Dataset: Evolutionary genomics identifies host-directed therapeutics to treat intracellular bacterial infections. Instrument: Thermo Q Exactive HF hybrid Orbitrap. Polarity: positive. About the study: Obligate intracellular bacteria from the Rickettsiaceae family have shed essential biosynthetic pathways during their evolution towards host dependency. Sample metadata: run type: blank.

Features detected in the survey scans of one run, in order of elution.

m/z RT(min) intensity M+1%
496.421 0.42 3.7e5 23
231.084 0.42 3.5e5 -
425.287 0.42 3.4e5 -
556.442 0.42 3.1e5 -
600.469 0.42 3.0e5 -
520.333 0.42 3.0e5 32
408.368 0.42 2.9e5 -
614.484 0.42 2.8e5 37
564.359 0.42 2.7e5 -
250.178 0.42 2.4e5 -
380.337 0.42 2.4e5 -
241.116 0.42 2.4e5 -
584.473 0.42 2.4e5 -
331.209 0.42 2.3e5 -
269.147 0.42 2.2e5 -
286.130 0.42 1.9e5 -
658.511 0.42 1.8e5 -
384.296 0.42 1.8e5 -
349.184 0.42 1.7e5 -
295.138 0.42 1.7e5 -
608.386 0.42 1.7e5 -
253.128 0.42 1.6e5 -
296.220 0.42 1.5e5 -
251.100 0.42 1.4e5 -
363.310 0.42 1.3e5 -
325.202 0.42 1.2e5 -
294.206 0.42 1.2e5 -
477.310 0.42 1.1e5 -
303.142 0.42 1.0e5 -
278.175 0.42 1.0e5 -
241.105 0.42 9.8e4 -
413.266 0.42 9.7e4 -
320.257 0.42 9.3e4 -
377.326 0.42 9.1e4 -
252.158 0.42 8.5e4 -
304.300 0.42 7.8e4 -
359.205 0.42 7.8e4 -
371.227 0.42 7.7e4 -
277.105 0.43 5.7e5 -
309.131 0.43 5.6e5 -
243.101 0.43 4.8e5 -
340.213 0.43 4.6e5 -
305.138 0.43 4.4e5 -
357.152 0.43 4.0e5 -
512.416 0.43 3.9e5 34
345.131 0.43 3.7e5 -
259.115 0.43 3.3e5 -
327.201 0.43 3.1e5 -
312.182 0.43 3.0e5 -
270.978 0.43 3.0e5 -
277.086 0.43 2.9e5 -
540.447 0.43 2.8e5 -
273.111 0.43 2.5e5 -
361.145 0.43 2.2e5 -
275.147 0.43 1.9e5 -
437.216 0.43 1.9e5 -
303.158 0.43 1.8e5 -
368.425 0.43 1.6e5 -
245.100 0.43 1.5e5 -
628.500 0.43 1.4e5 -
291.141 0.43 1.4e5 -
431.189 0.43 1.4e5 -
339.218 0.43 1.3e5 -
257.136 0.43 1.3e5 -
335.125 0.43 1.2e5 -
376.319 0.43 1.2e5 -
702.536 0.43 1.1e5 -
644.494 0.43 1.1e5 -
672.525 0.43 1.0e5 -
258.279 0.43 1.0e5 -
244.154 0.43 8.4e4 -
398.187 0.43 8.1e4 -
292.212 0.44 4.5e5 -
305.119 0.44 4.3e5 -
286.112 0.44 4.0e5 -
297.131 0.44 2.7e5 -
256.156 0.44 2.3e5 -
326.197 0.44 2.0e5 -
282.171 0.44 1.6e5 -
296.186 0.44 1.1e5 -
301.791 0.44 1.1e5 -
283.191 0.45 3.9e5 -
328.195 0.45 3.4e5 -
230.065 0.45 1.4e5 -
320.243 0.46 4.5e5 -
254.196 0.46 3.6e5 -
238.201 0.46 3.3e5 -
251.126 0.46 2.6e5 -
245.136 0.46 2.4e5 -
328.233 0.46 2.3e5 -
298.202 0.46 2.2e5 -
235.180 0.47 5.6e5 -
267.180 0.47 5.5e5 -
345.152 0.47 5.2e5 -
316.212 0.47 5.2e5 -
324.201 0.47 4.9e5 -
304.175 0.47 4.7e5 -
340.260 0.47 4.7e5 -
259.152 0.47 4.7e5 -
238.165 0.47 4.7e5 -
312.201 0.47 4.6e5 -
287.147 0.47 4.4e5 -
300.182 0.47 4.1e5 -
442.264 0.47 4.0e5 -
398.238 0.47 3.9e5 -
266.196 0.47 3.9e5 -
254.160 0.47 3.8e5 -
281.196 0.47 3.8e5 -
362.181 0.47 3.7e5 -
274.201 0.47 3.6e5 -
243.121 0.47 3.5e5 -
339.142 0.47 3.2e5 -
383.168 0.47 2.9e5 -
273.131 0.47 2.9e5 -
288.180 0.47 2.9e5 -
414.233 0.47 2.8e5 -
296.207 0.47 2.8e5 -
350.181 0.47 2.8e5 -
320.170 0.47 2.7e5 -
453.344 0.47 2.7e5 -
426.234 0.47 2.6e5 -
298.222 0.47 2.6e5 -
237.133 0.47 2.6e5 -
272.185 0.47 2.5e5 -
285.131 0.47 2.5e5 -
314.217 0.47 2.4e5 -
448.218 0.47 2.2e5 -
342.191 0.47 2.1e5 -
326.217 0.47 2.1e5 -
227.127 0.47 2.0e5 -
331.175 0.47 2.0e5 -
289.163 0.47 1.9e5 -
278.160 0.47 1.7e5 -
281.137 0.47 1.6e5 -
332.170 0.47 5.7e5 -
366.212 0.47 5.5e5 -
282.191 0.47 5.4e5 -
450.233 0.47 5.3e5 -
406.208 0.47 5.3e5 -
436.327 0.47 5.1e5 -
396.223 0.47 5.1e5 -
448.327 0.47 5.0e5 -
316.176 0.47 4.8e5 -
298.186 0.47 4.7e5 -
328.213 0.47 4.3e5 -
396.260 0.47 4.1e5 -
313.163 0.47 4.1e5 -
302.196 0.47 3.9e5 -
226.165 0.47 3.8e5 -
354.212 0.47 3.7e5 -
412.254 0.47 3.5e5 -
462.234 0.47 3.5e5 -
372.202 0.47 3.4e5 -
482.260 0.47 3.2e5 -
438.235 0.47 3.2e5 -
423.278 0.47 3.1e5 -
374.181 0.47 3.1e5 -
292.175 0.47 3.1e5 -
496.275 0.47 2.9e5 -
358.186 0.47 2.9e5 -
268.212 0.47 2.8e5 -
404.193 0.47 2.6e5 -
340.196 0.47 2.6e5 -
444.332 0.47 2.6e5 -
436.218 0.47 2.5e5 -
299.148 0.47 2.5e5 -
270.172 0.47 2.5e5 -
280.175 0.47 2.5e5 -
326.234 0.47 2.4e5 -
424.218 0.47 2.3e5 -
528.301 0.47 2.2e5 -
371.168 0.47 2.2e5 -
438.250 0.47 2.2e5 -
242.175 0.47 2.2e5 -
311.147 0.47 2.0e5 -
538.286 0.47 2.0e5 -
367.136 0.47 2.0e5 -
263.149 0.47 2.0e5 -
344.170 0.47 1.9e5 -
288.217 0.47 1.8e5 -
428.249 0.47 1.8e5 -
468.244 0.47 1.6e5 -
382.244 0.48 5.3e5 -
330.191 0.48 4.9e5 -
420.295 0.48 4.7e5 -
336.238 0.48 4.4e5 -
394.207 0.48 3.9e5 -
369.202 0.48 3.5e5 -
304.212 0.48 3.5e5 -
327.142 0.48 3.0e5 -
405.231 0.48 2.9e5 -
440.249 0.48 2.9e5 -
318.227 0.48 2.7e5 -
444.277 0.48 2.7e5 -
325.249 0.48 2.5e5 -
500.306 0.48 2.4e5 -
290.196 0.48 2.4e5 -
312.238 0.48 2.3e5 -
484.275 0.48 2.2e5 -
227.212 0.48 2.0e5 -
432.224 0.49 5.6e5 -
282.227 0.49 5.4e5 -
402.212 0.49 5.2e5 -
403.194 0.49 4.6e5 -
330.228 0.49 4.6e5 -
386.217 0.49 4.4e5 -
388.196 0.49 4.1e5 -
368.264 0.49 4.1e5 -
343.173 0.49 4.0e5 -
468.281 0.49 3.9e5 -
233.175 0.49 3.5e5 -
418.208 0.49 3.4e5 -
415.194 0.49 3.2e5 -
314.197 0.49 3.2e5 -
494.260 0.49 3.1e5 -
283.153 0.49 3.1e5 -
264.181 0.49 2.6e5 -
566.317 0.49 2.6e5 -
506.260 0.49 2.4e5 -
420.241 0.49 2.3e5 -
339.254 0.49 2.2e5 -
355.136 0.49 2.2e5 -
384.259 0.49 1.8e5 -
398.254 0.49 1.6e5 -
394.280 0.49 5.4e5 -
332.223 0.49 4.3e5 -
484.311 0.49 4.0e5 -
498.291 0.49 3.6e5 -
554.354 0.49 3.4e5 -
468.317 0.49 3.1e5 -
440.286 0.49 3.0e5 -
482.332 0.49 2.8e5 -
361.241 0.49 2.8e5 -
495.299 0.49 2.7e5 -
312.217 0.49 2.4e5 -
357.190 0.49 2.3e5 -
464.266 0.49 2.3e5 -
428.229 0.49 2.2e5 -
470.260 0.49 2.1e5 -
451.194 0.49 2.0e5 -
225.149 0.49 1.6e5 -
386.254 0.50 5.6e5 -
452.285 0.50 5.1e5 -
524.307 0.50 4.8e5 -
510.291 0.50 4.4e5 -
364.213 0.50 3.2e5 -
444.225 0.50 2.8e5 -
355.174 0.50 2.8e5 -
552.302 0.50 2.6e5 -
253.143 0.50 2.4e5 -
532.276 0.50 2.1e5 -
223.133 0.50 2.1e5 -
476.250 0.51 4.5e5 -
350.198 0.51 4.3e5 -
562.322 0.51 4.0e5 -
460.272 0.51 3.8e5 -
404.301 0.51 3.7e5 -
512.307 0.51 3.5e5 -
327.179 0.51 3.2e5 -
431.282 0.51 3.2e5 -
364.269 0.51 2.8e5 -
301.788 0.51 2.5e5 -
564.301 0.51 2.5e5 -
554.317 0.51 2.5e5 -
297.169 0.51 2.2e5 -
446.293 0.51 2.2e5 -
290.233 0.51 2.2e5 -
556.333 0.51 2.2e5 -
434.292 0.51 2.1e5 -
496.312 0.52 5.8e5 -
453.210 0.52 5.6e5 -
260.222 0.52 5.1e5 -
436.290 0.52 4.9e5 -
471.220 0.52 4.8e5 -
407.247 0.52 4.8e5 -
289.201 0.52 4.7e5 -
548.306 0.52 4.6e5 42
400.233 0.52 4.6e5 -
392.244 0.52 4.3e5 -
325.163 0.52 4.3e5 -
413.179 0.52 4.0e5 -
505.319 0.52 3.4e5 -
267.159 0.52 3.4e5 -
332.243 0.52 3.4e5 -
472.255 0.52 3.2e5 -
538.359 0.52 3.1e5 -
502.266 0.52 3.1e5 -
322.222 0.52 3.1e5 -
491.304 0.52 3.0e5 -
401.216 0.52 3.0e5 -
351.178 0.52 2.9e5 -
568.333 0.52 2.8e5 -
494.332 0.52 2.7e5 -
342.228 0.52 2.7e5 -
345.189 0.52 2.7e5 -
560.307 0.52 2.5e5 -
510.328 0.52 2.5e5 -
546.291 0.52 2.5e5 -
365.157 0.52 2.5e5 -
478.337 0.52 2.5e5 -
427.194 0.52 2.4e5 -
461.236 0.52 2.2e5 -
442.244 0.52 2.1e5 -
452.322 0.52 2.0e5 -
549.346 0.52 1.9e5 -
414.213 0.52 1.7e5 -
415.232 0.52 1.7e5 -
376.270 0.52 5.7e5 -
289.249 0.52 5.6e5 -
411.199 0.52 5.2e5 -
550.322 0.52 5.1e5 -
387.199 0.52 4.6e5 -
497.236 0.52 4.6e5 -
457.242 0.52 4.6e5 -
367.173 0.52 4.6e5 -
520.276 0.52 4.1e5 -
578.354 0.52 3.9e5 -
301.796 0.52 3.9e5 -
451.310 0.52 3.7e5 -
596.365 0.52 3.7e5 -
486.307 0.52 3.5e5 -
353.195 0.52 3.3e5 -
488.250 0.52 3.1e5 -
587.304 0.52 2.8e5 -
227.164 0.52 2.8e5 -
459.257 0.52 2.8e5 -
457.204 0.52 2.8e5 -
573.288 0.52 2.8e5 -
379.173 0.52 2.7e5 -
559.309 0.52 2.6e5 -
485.236 0.52 2.5e5 -
337.162 0.52 2.5e5 -
393.188 0.52 2.5e5 -
281.174 0.52 2.4e5 -
339.179 0.52 2.4e5 -
610.343 0.52 2.2e5 -
576.303 0.52 2.2e5 -
442.317 0.52 2.0e5 -
456.296 0.52 1.9e5 -
370.222 0.52 1.9e5 -
425.178 0.52 1.6e5 -
520.349 0.53 5.8e5 -
399.200 0.53 5.3e5 -
501.267 0.53 5.0e5 -
341.196 0.53 4.8e5 -
511.252 0.53 4.5e5 -
353.280 0.53 4.3e5 -
395.168 0.53 4.0e5 -
325.201 0.53 3.8e5 -
437.215 0.53 3.8e5 -
534.291 0.53 3.8e5 -
424.291 0.53 3.7e5 -
529.262 0.53 3.7e5 -
439.194 0.53 3.7e5 -
466.176 0.53 3.7e5 -
580.370 0.53 3.6e5 -
516.281 0.53 3.5e5 -
560.343 0.53 3.4e5 -
576.338 0.53 3.4e5 -
442.280 0.53 3.4e5 -
441.247 0.53 3.2e5 -
360.275 0.53 3.2e5 -
371.205 0.53 3.2e5 -
571.273 0.53 3.1e5 -
481.241 0.53 3.1e5 -
513.231 0.53 3.1e5 -
608.364 0.53 2.8e5 -
473.236 0.53 2.8e5 -
592.333 0.53 2.7e5 -
486.271 0.53 2.7e5 -
311.185 0.53 2.7e5 -
469.205 0.53 2.6e5 -
580.333 0.53 2.5e5 -
445.241 0.53 2.3e5 -
302.233 0.53 2.2e5 -
346.203 0.53 2.2e5 -
610.380 0.53 2.2e5 -
314.232 0.53 2.2e5 -
490.283 0.53 2.2e5 -
323.184 0.53 2.1e5 -
594.385 0.53 1.9e5 -
571.309 0.53 1.8e5 -
401.178 0.54 5.8e5 -
513.268 0.54 5.2e5 -
458.311 0.54 5.2e5 -
516.317 0.54 5.0e5 -
517.262 0.54 5.0e5 -
546.327 0.54 4.8e5 -
414.249 0.54 4.4e5 -
428.265 0.54 4.3e5 -
527.247 0.54 4.0e5 -
408.295 0.54 4.0e5 -
594.349 0.54 3.9e5 -
423.199 0.54 3.9e5 -
358.259 0.54 3.9e5 -
532.348 0.54 3.6e5 -
515.247 0.54 3.5e5 -
472.327 0.54 3.5e5 -
557.294 0.54 3.3e5 -
575.304 0.54 3.3e5 -
